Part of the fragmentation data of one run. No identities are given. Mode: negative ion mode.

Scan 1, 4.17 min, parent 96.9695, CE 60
78.959 100.0
96.970 9.1

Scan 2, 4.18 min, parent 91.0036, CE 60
52.245 87.1
52.437 90.2
55.896 84.3
64.876 82.3
68.574 83.3
70.351 100.0
82.491 86.0
86.053 94.6

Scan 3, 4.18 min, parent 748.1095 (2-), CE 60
109.030 7.8
117.035 5.6
125.025 14.1
137.025 7.4
145.030 9.1
151.041 7.3
163.041 7.3
173.024 4.8
177.019 5.4
185.025 9.7
203.035 5.9
229.015 9.8
231.030 11.2
245.011 5.7
249.041 28.6
275.020 26.1
283.994 5.6
289.074 11.2
300.999 100.0
302.002 6.5
339.707 4.6
363.156 4.8

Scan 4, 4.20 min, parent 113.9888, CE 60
68.996 100.0
69.999 94.0
113.989 4.5

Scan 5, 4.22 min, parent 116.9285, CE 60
73.030 3.8
99.926 90.7
116.929 100.0

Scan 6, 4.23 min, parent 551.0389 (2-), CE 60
95.014 20.7
107.014 6.2
123.009 27.5
124.017 16.2
125.024 35.7
145.030 12.8
163.040 6.0
169.014 26.2
173.025 10.0
185.024 6.7
189.020 7.1
201.019 11.9
203.036 6.2
229.015 13.2
245.010 6.7
257.010 7.2
275.020 19.2
283.996 5.9
299.990 11.9
300.999 100.0
391.030 24.5
483.114 6.1

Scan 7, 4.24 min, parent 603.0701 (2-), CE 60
109.030 34.8
123.009 23.8
123.045 35.6
125.025 80.1
137.025 34.4
145.030 28.4
151.040 28.0
159.046 23.8
169.014 46.5
203.035 28.9
229.015 39.1
231.030 24.3
245.082 22.1
249.040 74.6
257.009 26.9
275.020 100.0
289.072 52.4
299.020 43.2
299.992 28.5
301.000 95.1
315.015 33.7
343.010 53.6

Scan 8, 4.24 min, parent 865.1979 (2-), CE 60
123.045 12.4
125.025 100.0
133.030 15.6
137.024 16.6
151.040 19.2
161.025 50.4
164.012 10.8
175.040 26.8
177.019 21.9
187.040 11.1
199.040 11.2
217.051 10.8
243.030 36.8
245.046 14.5
255.030 19.1
256.038 9.4
261.041 11.9
287.056 34.1
289.072 43.3
405.064 9.2
407.077 58.3
525.083 9.2

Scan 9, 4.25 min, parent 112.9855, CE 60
68.996 100.0
112.986 2.6

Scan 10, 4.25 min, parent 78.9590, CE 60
62.964 0.7
78.959 100.0

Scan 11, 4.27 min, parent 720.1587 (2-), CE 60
109.030 11.7
123.045 16.4
125.025 100.0
133.030 12.9
137.025 12.5
151.040 24.4
159.046 4.2
161.024 28.6
163.004 4.6
164.012 8.4
165.019 5.9
175.040 12.0
177.020 9.2
199.041 6.0
243.030 20.7
245.045 6.0
245.082 6.4
255.031 8.0
261.042 5.9
287.057 14.9
289.072 23.6
407.078 13.3

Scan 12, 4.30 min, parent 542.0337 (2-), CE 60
117.035 4.8
125.024 6.5
145.030 6.7
157.029 4.6
172.016 4.9
173.025 8.7
185.025 5.7
187.004 6.0
201.019 5.7
216.007 6.5
229.014 11.7
242.994 7.8
245.010 6.5
247.024 4.4
249.041 6.3
270.989 17.7
275.020 11.0
283.997 5.2
298.984 16.7
299.991 27.4
300.999 100.0
302.003 6.6

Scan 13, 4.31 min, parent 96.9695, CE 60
78.959 100.0
96.970 9.0

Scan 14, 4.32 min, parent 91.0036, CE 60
50.096 57.7
55.120 65.0
56.645 59.5
59.027 69.1
63.318 59.6
70.875 100.0

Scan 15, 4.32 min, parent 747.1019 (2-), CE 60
109.029 16.0
123.008 16.3
123.045 28.0
125.025 100.0
137.025 30.3
149.024 16.2
151.040 19.7
161.025 39.8
163.041 16.8
173.024 18.3
175.041 26.9
177.019 16.8
231.030 24.9
249.041 45.6
255.031 24.3
275.020 54.5
289.072 69.8
299.019 27.5
301.000 84.5
315.015 20.9
343.009 23.2
407.076 41.8

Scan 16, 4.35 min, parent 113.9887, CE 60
68.996 100.0
69.999 96.3
113.989 4.6

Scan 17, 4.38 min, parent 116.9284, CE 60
73.030 3.5
99.926 89.9
116.929 100.0

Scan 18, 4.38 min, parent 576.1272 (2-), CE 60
91.461 7.0
109.030 19.8
121.030 7.1
122.038 8.6
123.045 24.7
125.025 100.0
126.028 6.7
133.030 13.6
137.025 13.9
151.040 36.8
161.025 28.1
163.004 6.4
175.040 17.2
177.019 10.2
187.040 7.2
199.040 6.3
243.030 18.5
245.046 6.3
245.083 7.7
287.056 8.5
289.072 37.4
407.079 14.8

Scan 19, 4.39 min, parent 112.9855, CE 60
68.996 100.0
112.986 2.6

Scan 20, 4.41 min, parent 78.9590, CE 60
62.964 0.8
78.959 100.0

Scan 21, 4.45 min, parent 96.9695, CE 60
78.959 100.0
96.970 9.2

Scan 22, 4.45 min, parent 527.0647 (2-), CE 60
117.035 4.5
123.045 5.6
125.025 3.5
145.030 9.3
151.040 3.7
161.025 3.6
163.040 3.8
173.025 6.6
185.024 5.9
201.020 6.3
203.035 3.9
229.014 8.9
231.030 3.8
245.009 4.6
249.041 8.1
257.009 5.2
275.020 11.8
283.997 7.0
299.991 8.1
300.999 100.0
302.003 6.7
421.042 4.6

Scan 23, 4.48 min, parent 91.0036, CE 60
50.544 67.1
52.919 63.9
66.872 85.2
72.409 100.0
75.875 74.5
79.697 78.5

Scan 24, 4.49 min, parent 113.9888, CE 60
68.996 100.0
69.999 98.4
113.989 4.8

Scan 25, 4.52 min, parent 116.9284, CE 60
73.030 4.6
99.926 89.6
116.929 100.0

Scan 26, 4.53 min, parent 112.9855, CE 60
68.996 100.0
112.986 2.4

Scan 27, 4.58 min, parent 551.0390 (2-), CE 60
95.014 21.1
117.035 7.8
123.009 27.7
124.017 10.6
125.024 38.8
145.030 14.4
161.025 7.1
163.040 6.2
169.014 25.5
173.024 12.1
185.024 7.0
189.019 7.1
200.012 6.5
201.020 12.4
229.014 17.6
245.009 6.1
257.009 8.8
275.020 21.1
283.996 7.4
299.991 13.9
300.999 100.0
391.031 24.5

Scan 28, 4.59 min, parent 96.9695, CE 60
78.959 100.0
96.970 9.1

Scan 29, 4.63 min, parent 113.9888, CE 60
68.996 100.0
69.999 95.8
113.989 4.8

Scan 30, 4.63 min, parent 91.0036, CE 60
58.886 96.0
60.073 99.6
86.417 100.0

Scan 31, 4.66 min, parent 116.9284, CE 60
73.030 3.9
99.926 99.0
116.929 100.0

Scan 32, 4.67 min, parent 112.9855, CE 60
68.996 100.0
112.986 2.6

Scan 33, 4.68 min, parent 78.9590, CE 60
62.964 0.7
78.959 100.0

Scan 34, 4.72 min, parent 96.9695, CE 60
78.959 100.0
96.970 9.5

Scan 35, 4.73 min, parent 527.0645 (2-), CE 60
117.035 3.5
123.045 4.3
125.025 2.6
133.030 3.8
145.030 8.2
161.025 3.4
173.025 4.0
185.025 4.9
189.020 2.9
201.019 5.1
203.035 3.4
229.015 9.0
231.030 2.6
245.010 4.4
249.041 7.6
257.009 5.0
275.020 10.8
283.996 6.2
299.991 5.6
300.999 100.0
302.002 7.1
421.042 3.4

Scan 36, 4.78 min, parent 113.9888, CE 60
68.996 100.0
69.999 93.1
113.989 4.8

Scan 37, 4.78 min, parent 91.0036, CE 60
51.868 83.5
54.934 90.4
66.210 97.1
66.861 100.0
80.622 98.4

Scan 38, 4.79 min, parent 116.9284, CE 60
73.030 3.4
99.926 88.0
116.929 100.0

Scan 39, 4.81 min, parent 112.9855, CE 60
68.996 100.0
112.986 2.4

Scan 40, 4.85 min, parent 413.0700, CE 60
68.996 100.0
112.986 41.5

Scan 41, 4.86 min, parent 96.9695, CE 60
78.959 100.0
96.970 9.0

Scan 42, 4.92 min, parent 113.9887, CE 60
68.996 100.0
69.999 94.8
113.989 4.3

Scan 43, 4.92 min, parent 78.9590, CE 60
62.964 0.9
78.959 100.0

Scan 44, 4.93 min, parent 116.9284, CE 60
73.030 2.3
99.926 90.1
116.929 100.0

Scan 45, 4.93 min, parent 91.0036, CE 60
53.680 88.5
67.013 94.7
67.140 96.7
67.245 88.7
69.706 95.6
80.065 100.0

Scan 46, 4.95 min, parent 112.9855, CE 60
68.996 100.0
112.986 2.1

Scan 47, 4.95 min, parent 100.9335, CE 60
59.014 2.3
63.095 1.0
73.029 3.2
83.931 16.7
100.934 100.0

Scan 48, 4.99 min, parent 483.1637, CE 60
78.959 100.0
96.970 66.8

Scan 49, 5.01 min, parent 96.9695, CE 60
78.959 100.0
96.970 8.8

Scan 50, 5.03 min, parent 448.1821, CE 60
61.988 100.0

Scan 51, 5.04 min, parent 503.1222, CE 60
68.996 77.7
78.959 3.5
99.926 37.8
112.986 34.8
116.929 100.0
311.104 6.1

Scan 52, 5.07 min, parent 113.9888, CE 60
68.996 100.0
69.999 98.1
113.989 4.3

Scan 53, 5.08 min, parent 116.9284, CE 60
73.030 2.1
99.926 89.3
116.929 100.0

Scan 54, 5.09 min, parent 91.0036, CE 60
50.285 67.5
51.576 73.7
56.671 94.6
56.678 100.0
65.470 83.8
65.894 76.0
75.895 80.5

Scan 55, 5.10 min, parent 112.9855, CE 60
68.996 100.0
112.986 2.2

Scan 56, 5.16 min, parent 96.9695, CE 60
78.959 100.0
96.970 9.4

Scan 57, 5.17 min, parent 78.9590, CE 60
62.964 0.6
78.959 100.0

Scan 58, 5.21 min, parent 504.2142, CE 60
68.996 100.0
69.999 5.4
112.986 49.0
113.989 5.0

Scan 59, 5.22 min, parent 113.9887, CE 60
68.996 100.0
69.999 95.7
113.989 4.3

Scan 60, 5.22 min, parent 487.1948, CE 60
78.959 100.0
96.970 59.8

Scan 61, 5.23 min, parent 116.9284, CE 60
99.926 95.4
116.929 100.0

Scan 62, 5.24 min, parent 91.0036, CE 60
55.962 82.3
84.063 100.0

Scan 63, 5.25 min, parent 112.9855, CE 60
68.996 100.0
112.986 2.6

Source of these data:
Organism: Quercus ilex
Acquired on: Thermo Q Exactive Orbitrap
Preparation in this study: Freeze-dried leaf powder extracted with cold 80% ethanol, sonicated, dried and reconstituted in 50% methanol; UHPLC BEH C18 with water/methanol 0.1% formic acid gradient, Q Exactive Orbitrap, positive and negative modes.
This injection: time: day 12; treatment: control (watered, not inoculated); material: leaf; method: negative mode; chromatography: Reversed phase; ACQUITY UPLC BEH C18 (100 x 2.1mm,1.7um)
Dataset: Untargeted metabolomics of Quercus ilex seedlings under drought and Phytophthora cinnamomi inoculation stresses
